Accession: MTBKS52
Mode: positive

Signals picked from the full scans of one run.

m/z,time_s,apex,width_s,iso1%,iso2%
139.023,531,1.2e1,3,-,-
100.006,531,6.1e0,5,-,-
159.964,531,2.6e1,6,-,-
113.026,531,7.8e0,3,-,-
169.992,532,2.3e1,4,-,-
304.908,532,7.1e0,4,-,-
208.970,532,4.1e0,5,-,-
102.019,533,1.2e1,7,-,-
153.947,533,4.1e0,8,-,-
111.980,534,1.2e1,9,-,-
141.966,534,6.2e1,8,-,-
100.508,535,3.0e1,3,13,-
157.029,535,5.7e0,6,-,-
101.066,536,1.4e1,4,-,-
187.970,536,1.3e1,9,-,-
112.528,536,1.2e1,7,-,-
111.523,537,3.3e1,6,-,-
148.963,537,7.1e0,3,-,-
117.943,538,9.4e0,5,-,-
283.902,538,5.5e0,4,-,-
100.509,538,2.3e1,5,-,-
159.967,539,3.0e1,6,-,-
113.010,539,1.4e1,6,-,-
100.001,539,3.0e0,4,-,-
114.974,540,9.6e0,6,-,-
241.883,540,3.5e1,3,-,-
258.887,540,1.9e1,3,-,-
110.533,540,4.1e0,5,-,-
110.021,541,6.4e1,7,-,-
102.022,541,1.4e1,7,-,-
117.922,541,5.2e0,4,-,-
110.968,542,3.0e0,3,-,-
171.991,542,3.2e1,4,-,-
140.996,543,1.6e1,4,-,-
158.003,544,2.7e1,3,-,-
111.517,544,2.2e1,6,-,-
826.272,544,7.1e0,4,-,-
114.968,544,5.1e0,3,-,-
100.504,545,1.9e1,4,-,-
471.281,545,1.1e1,3,-,-
